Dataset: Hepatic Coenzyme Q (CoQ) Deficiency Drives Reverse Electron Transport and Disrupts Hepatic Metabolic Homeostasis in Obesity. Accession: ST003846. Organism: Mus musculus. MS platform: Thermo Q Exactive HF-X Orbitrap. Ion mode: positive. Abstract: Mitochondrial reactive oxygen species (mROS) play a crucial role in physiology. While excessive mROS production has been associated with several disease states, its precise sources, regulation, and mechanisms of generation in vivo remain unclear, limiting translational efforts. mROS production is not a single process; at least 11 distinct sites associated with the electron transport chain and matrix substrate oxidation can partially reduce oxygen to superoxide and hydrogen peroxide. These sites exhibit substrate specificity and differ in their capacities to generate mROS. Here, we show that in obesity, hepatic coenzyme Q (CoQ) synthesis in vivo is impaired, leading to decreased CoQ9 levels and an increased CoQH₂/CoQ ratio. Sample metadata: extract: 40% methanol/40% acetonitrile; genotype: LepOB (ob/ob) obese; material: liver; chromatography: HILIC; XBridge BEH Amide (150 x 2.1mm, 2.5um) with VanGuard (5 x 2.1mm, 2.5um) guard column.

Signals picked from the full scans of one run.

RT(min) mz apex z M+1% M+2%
8.28 375.098 3.2e4 - - -
8.28 371.113 2.6e4 - - -
8.28 350.187 1.9e4 - - -
8.28 166.052 1.8e4 - - -
8.28 239.217 1.6e4 - - -
8.30 359.124 1.4e5 1 17 -
8.30 383.041 1.4e5 - - -
8.30 355.042 1.2e5 - - -
8.30 268.010 1.1e5 - - -
8.30 152.032 1.0e5 - - -
8.30 333.060 9.9e4 - - -
8.30 247.982 9.3e4 - - -
8.30 155.043 9.1e4 - - -
8.30 377.024 8.9e4 - - -
8.30 339.078 8.1e4 - - -
8.30 249.016 8.0e4 - - -
8.30 246.029 7.0e4 - - -
8.30 399.006 6.5e4 - - -
8.30 430.162 6.4e4 - - -
8.30 207.989 5.3e4 - - -
8.30 258.110 5.2e4 - - -
8.30 280.092 4.6e4 - - -
8.30 204.018 4.5e4 - - -
8.30 405.023 4.3e4 - - -
8.30 131.034 4.3e4 - - -
8.30 145.014 4.2e4 - - -
8.30 245.107 4.1e4 - - -
8.30 149.058 3.9e4 - - -
8.30 207.998 2.8e4 - - -
8.30 156.077 2.4e4 - - -
8.30 263.038 2.4e4 - - -
8.30 226.000 2.4e4 - - -
8.30 329.985 2.2e4 - - -
8.30 142.086 2.1e4 - - -
8.30 162.969 2.0e4 - - -
8.30 284.207 1.9e4 - - -
8.30 254.975 1.9e4 - - -
8.30 330.098 1.8e4 - - -
8.30 194.103 1.7e4 - - -
8.30 395.196 1.5e4 - - -
8.32 666.132 1.1e5 - - -
8.32 381.079 9.0e4 - - -
8.32 289.992 8.9e4 - - -
8.32 364.128 6.9e4 - - -
8.32 313.954 4.3e4 - - -
8.32 501.199 2.4e4 - - -
8.32 297.202 2.2e4 - - -
8.32 169.127 2.2e4 - - -
8.32 196.154 1.8e4 - - -
8.32 178.142 1.7e4 - - -
8.32 188.176 1.7e4 - - -
8.32 346.233 1.6e4 - - -
8.34 290.135 6.6e4 - - -
8.34 296.009 2.3e4 - - -
8.34 196.145 1.9e4 - - -
8.34 180.150 1.8e4 - - -
8.37 334.186 9.3e4 - - -
8.37 241.050 4.1e4 - - -
8.37 376.197 2.7e4 - - -
8.37 175.083 2.1e4 - - -
8.37 168.150 1.9e4 - - -
8.37 184.046 1.9e4 - - -
8.37 263.135 1.5e4 - - -
8.39 142.035 5.3e4 - - -
8.39 232.997 2.7e4 - - -
8.39 302.144 1.5e4 - - -
8.39 150.113 1.5e4 - - -
8.41 200.975 1.5e5 - - -
8.41 360.150 8.2e4 - - -
8.41 214.002 6.4e4 - - -
8.41 240.967 5.8e4 - - -
8.41 254.979 5.6e4 - - -
8.41 185.021 5.2e4 - - -
8.41 276.961 5.0e4 - - -
8.41 234.950 4.7e4 - - -
8.41 235.984 3.0e4 - - -
8.41 306.939 2.9e4 - - -
8.41 170.129 2.8e4 - - -
8.41 340.915 2.5e4 - - -
8.41 325.113 2.4e4 - - -
8.41 139.972 2.0e4 - - -
8.41 316.953 2.0e4 - - -
8.43 205.053 7.0e4 - - -
8.43 144.928 5.5e4 - - -
8.43 156.979 2.2e4 - - -
8.43 378.960 1.8e4 - - -
8.43 425.287 1.5e4 - - -
8.43 163.112 1.5e4 - - -
8.46 170.093 1.6e5 1 8 -
8.46 222.005 9.4e4 - - -
8.46 162.929 7.4e4 - - -
8.46 156.102 6.4e4 - - -
8.46 292.139 4.6e4 - - -
8.46 233.113 2.3e4 - - -
8.48 198.989 1.2e5 - - -
8.48 204.940 1.1e5 - - -
8.48 168.946 8.3e4 - - -
8.48 286.943 5.2e4 - - -
8.48 326.935 3.3e4 - - -
8.48 338.145 2.9e4 - - -
8.48 231.084 2.5e4 - - -
8.48 181.982 2.3e4 - - -
8.48 238.915 2.3e4 - - -
8.48 344.880 2.2e4 - - -
8.48 137.984 2.0e4 - - -
8.48 420.971 1.7e4 - - -
8.48 402.921 1.7e4 - - -
8.48 416.868 1.7e4 - - -
8.48 118.123 1.6e4 - - -
8.50 234.918 1.5e5 - - -
8.50 138.968 1.5e5 - - -
8.50 202.922 1.3e5 - - -
8.50 268.893 6.9e4 - - -
8.50 310.904 6.6e4 - - -
8.50 302.974 6.1e4 - - -
8.50 350.896 3.1e4 - - -
8.50 308.886 2.5e4 - - -
8.50 318.900 2.2e4 - - -
8.50 250.949 2.2e4 - - -
8.50 226.988 1.9e4 - - -
8.50 374.858 1.9e4 - - -
8.50 183.025 1.7e4 - - -
8.52 220.971 1.4e5 - - -
8.52 274.910 6.3e4 - - -
8.52 142.006 2.6e4 - - -
8.52 340.882 2.3e4 - - -
8.55 368.946 2.4e4 - - -
8.57 162.076 1.0e5 - - -
8.57 144.066 2.7e4 - - -
8.59 175.985 3.7e4 - - -
8.59 305.955 1.8e4 - - -
8.62 178.009 8.6e4 - - -
8.62 116.035 5.4e4 - - -
8.62 88.040 4.6e4 - - -
8.62 187.001 3.7e4 - - -
8.62 239.983 3.6e4 - - -
8.62 275.977 2.4e4 - - -
8.62 308.091 2.1e4 - - -
8.62 263.985 2.1e4 - - -
8.62 232.013 1.8e4 - - -
8.62 293.949 1.7e4 - - -
8.64 249.986 1.3e5 - - -
8.64 199.991 5.7e4 - - -
8.64 230.991 4.0e4 - - -
8.64 179.035 3.6e4 - - -
8.64 213.018 3.1e4 - - -
8.64 271.968 2.9e4 - - -
8.64 253.995 2.3e4 - - -
8.64 233.966 2.0e4 - - -
8.64 188.997 1.6e4 - - -
8.67 350.181 1.1e5 - - -
8.67 251.981 5.1e4 - - -
8.67 297.991 3.5e4 - - -
8.67 141.984 1.6e4 - - -
8.67 140.033 1.6e4 - - -
8.69 218.034 1.1e5 - - -
8.69 176.023 4.2e4 - - -
8.69 145.015 3.7e4 - - -
8.69 334.865 2.2e4 - - -
8.69 392.907 1.7e4 - - -
8.69 279.942 1.7e4 - - -
8.69 198.160 1.6e4 - - -
8.72 96.958 7.1e4 - - -
8.72 265.887 2.8e4 - - -
8.72 176.983 2.4e4 - - -
8.72 144.063 2.3e4 - - -
8.72 172.944 2.3e4 - - -
8.72 267.885 2.3e4 - - -
8.72 157.084 2.2e4 - - -
8.72 196.181 2.1e4 - - -
8.72 214.954 2.0e4 - - -
8.72 175.001 1.5e4 - - -
8.74 194.118 1.7e5 - - -
8.74 376.145 1.2e5 1 16 -
8.74 381.100 7.0e4 - - -
8.74 179.055 6.2e4 - - -
8.74 403.082 3.6e4 - - -
8.74 213.970 3.2e4 - - -
8.74 197.066 3.0e4 - - -
8.74 256.965 2.6e4 - - -
8.74 220.071 2.5e4 - - -
8.74 341.108 2.2e4 - - -
8.74 140.032 1.8e4 - - -
8.74 182.026 1.6e4 - - -
8.76 255.981 3.2e4 - - -
8.76 187.004 1.7e4 - - -
8.76 130.106 1.6e4 - - -
8.79 177.007 1.1e5 - - -
8.79 118.087 1.1e5 - - -
8.79 116.986 6.1e4 - - -
8.79 320.918 3.7e4 - - -
8.79 338.968 3.2e4 - - -
8.79 130.933 2.8e4 - - -
8.79 245.113 2.7e4 - - -
8.79 362.929 2.5e4 - - -
8.79 162.006 2.4e4 - - -
8.79 195.018 2.0e4 - - -
8.79 278.938 1.6e4 - - -
8.81 244.932 1.1e5 - - -
8.81 112.979 5.9e4 - - -
8.81 278.908 2.8e4 - - -
8.81 146.165 2.6e4 - - -
8.84 158.997 1.4e5 - - -
8.84 140.997 6.1e4 - - -
8.84 260.053 3.8e4 - - -
8.84 141.998 3.8e4 - - -
8.84 344.985 3.7e4 - - -
8.84 266.160 3.6e4 - - -
8.84 296.957 3.5e4 - - -
8.84 386.890 2.4e4 - - -
8.84 140.999 2.1e4 - - -
8.84 181.974 2.0e4 - - -
8.84 102.969 1.9e4 - - -
8.84 280.926 1.6e4 - - -
8.86 171.960 2.4e4 - - -
8.86 179.126 2.0e4 - - -
8.88 439.142 7.2e4 - - -
8.88 229.119 4.9e4 - - -
8.88 205.082 4.5e4 - - -
8.90 392.034 1.7e5 - - -
8.90 414.016 7.3e4 - - -
8.90 349.067 6.0e4 - - -
8.90 331.111 5.2e4 - - -
8.90 468.095 5.0e4 - - -
8.90 345.127 4.9e4 - - -
8.90 426.010 4.5e4 - - -
8.90 427.044 4.4e4 - - -
8.90 468.021 4.1e4 - - -
8.90 446.038 3.9e4 - - -
8.90 490.002 3.3e4 - - -
8.90 187.058 3.2e4 - - -
8.90 309.129 2.2e4 - - -
8.90 167.049 2.1e4 - - -
8.90 395.196 2.0e4 - - -
8.90 177.981 1.8e4 - - -
8.90 99.979 1.7e4 - - -
8.93 156.113 4.4e4 - - -
8.98 156.077 1.8e5 - - -
8.98 110.072 3.8e4 - - -
8.98 232.950 2.7e4 - - -
9.00 426.048 1.3e5 - - -
9.00 238.967 1.1e5 - - -
9.00 251.994 9.5e4 - - -
9.00 404.175 7.2e4 - - -
9.00 164.921 7.0e4 - - -
9.00 314.953 5.9e4 - - -
9.00 218.975 5.8e4 - - -
9.00 142.939 5.3e4 - - -
9.00 292.971 3.8e4 - - -
9.00 336.934 3.4e4 - - -
9.00 204.913 2.8e4 - - -
9.00 190.048 2.7e4 - - -
9.00 260.949 2.1e4 - - -
9.00 111.056 1.6e4 - - -
9.03 152.071 1.4e5 1 10 -
9.03 113.108 8.3e4 1 17 -
9.03 104.959 5.3e4 - - -
9.03 145.014 4.8e4 - - -
9.03 338.145 3.7e4 - - -
9.03 306.130 3.3e4 - - -
9.03 210.074 2.2e4 - - -
9.03 367.066 2.1e4 - - -
9.03 252.123 1.7e4 - - -
9.05 430.162 1.2e5 1 18 -
9.05 501.199 6.6e4 - - -
9.05 411.104 6.1e4 - - -
9.05 128.071 5.2e4 - - -
9.05 288.106 4.0e4 - - -
9.05 572.236 3.7e4 - - -
9.05 194.103 3.1e4 - - -
9.05 334.137 3.0e4 - - -
9.05 129.066 2.6e4 - - -
9.05 199.009 2.5e4 - - -
9.05 174.113 2.5e4 - - -
9.05 643.273 2.3e4 - - -
9.05 197.989 2.1e4 - - -
9.05 403.151 2.1e4 - - -
9.05 292.127 1.9e4 - - -
9.05 170.081 1.8e4 - - -
9.05 158.081 1.7e4 - - -
9.05 106.066 1.5e4 - - -
9.07 542.069 1.8e5 - - -
9.07 708.081 1.4e5 1 30 -
9.07 524.058 1.1e5 - - -
9.07 258.110 8.2e4 - - -
9.07 223.045 6.8e4 - - -
9.07 702.063 5.0e4 - - -
9.07 120.012 4.8e4 - - -
9.07 226.108 3.8e4 - - -
9.07 116.071 3.5e4 - - -
9.07 364.142 2.4e4 - - -
9.07 127.076 2.2e4 - - -
9.07 442.145 2.0e4 - - -
9.07 146.081 1.8e4 - - -
9.07 148.097 1.8e4 - - -
9.09 333.141 1.7e5 - - -
9.09 310.113 1.4e5 - - -
9.09 266.160 1.3e5 1 12 -
9.09 428.037 1.3e5 - - -
9.09 337.143 1.2e5 - - -
9.09 420.163 1.0e5 - - -
9.09 323.102 1.0e5 - - -
9.09 200.068 9.6e4 - - -
9.09 148.061 7.8e4 - - -
9.09 328.057 6.8e4 - - -
9.09 292.103 5.2e4 - - -
9.09 288.065 5.1e4 - - -
9.09 408.180 4.4e4 - - -
9.09 322.070 4.0e4 - - -
9.09 346.132 3.6e4 - - -
9.09 276.196 3.4e4 - - -
9.09 182.081 3.4e4 - - -
9.09 168.064 3.3e4 - - -
9.09 266.106 3.2e4 - - -
9.09 190.108 3.1e4 - - -
9.09 564.050 2.6e4 - - -
9.09 159.077 2.3e4 - - -
9.09 120.066 2.1e4 - - -
9.09 188.092 2.1e4 - - -
9.09 275.095 2.1e4 - - -
9.12 186.076 1.3e5 - - -
9.12 625.116 1.1e5 - - -
9.12 354.140 9.9e4 1 14 -
9.12 371.316 8.5e4 - - -
9.12 243.134 6.6e4 - - -
9.12 568.185 6.5e4 - - -
9.12 405.010 6.1e4 - - -
9.12 84.045 5.8e4 - - -
9.12 144.066 5.1e4 - - -
9.12 296.116 4.7e4 - - -
9.12 646.036 4.5e4 - - -
9.12 155.070 4.4e4 - - -
9.12 210.080 4.2e4 - - -
9.12 255.182 3.6e4 - - -
9.12 422.036 3.4e4 - - -
9.12 96.045 3.1e4 - - -
9.12 284.134 2.6e4 - - -
9.12 90.056 2.1e4 - - -
9.12 126.055 2.1e4 - - -
9.12 98.061 2.0e4 - - -
9.12 278.105 1.9e4 - - -
9.12 154.086 1.9e4 - - -
9.12 97.065 1.9e4 - - -
9.12 226.180 1.9e4 - - -
9.12 324.147 1.7e4 - - -
9.12 241.100 1.7e4 - - -
9.12 101.060 1.6e4 - - -
9.12 329.005 1.6e4 - - -
9.12 401.174 1.6e4 - - -
9.12 228.196 1.5e4 - - -
9.12 388.342 1.5e4 - - -
9.14 652.053 9.5e4 - - -
9.14 330.098 3.6e4 - - -
9.14 389.240 3.2e4 - - -
9.14 144.951 2.8e4 - - -
9.14 528.199 2.1e4 - - -
9.14 381.100 1.7e4 - - -
9.14 244.191 1.5e4 - - -
9.16 335.074 1.8e5 - - -
9.16 184.074 5.2e4 - - -
9.16 289.071 4.9e4 - - -
9.16 172.097 4.4e4 - - -
9.16 235.061 2.4e4 - - -
9.16 303.087 2.3e4 - - -
9.16 231.027 1.8e4 - - -
9.18 164.921 6.2e4 - - -
9.18 253.008 4.2e4 - - -
9.18 240.171 3.1e4 - - -
9.18 274.990 2.8e4 - - -
9.18 204.913 2.1e4 - - -
9.18 302.103 1.7e4 - - -
9.21 369.007 1.9e5 - - -
9.21 390.989 7.9e4 - - -
9.21 195.005 3.0e4 - - -
9.21 392.288 2.5e4 - - -
9.21 72.082 1.9e4 - - -
9.21 204.134 1.7e4 - - -
9.23 170.058 1.9e5 - - -
9.23 226.116 4.9e4 - - -
9.23 310.176 3.4e4 - - -
9.23 412.971 2.3e4 - - -
9.25 168.946 6.6e4 - - -
9.25 132.102 1.5e4 - - -
9.27 489.115 1.4e5 - - -
9.27 202.922 7.1e4 - - -
9.27 204.940 6.3e4 - - -
9.27 244.932 5.1e4 - - -
9.27 274.910 3.7e4 - - -
9.27 268.893 3.6e4 - - -
9.27 310.904 2.8e4 - - -
9.27 302.974 2.2e4 - - -
9.27 326.935 1.8e4 - - -
9.30 349.054 1.2e5 - - -
9.30 188.593 4.0e4 - - -
9.30 371.036 3.6e4 - - -
9.30 286.943 1.9e4 - - -
9.32 137.046 1.0e5 - - -
9.32 345.127 2.3e4 - - -
9.32 393.209 1.6e4 - - -
9.34 611.027 1.8e5 1 13 -
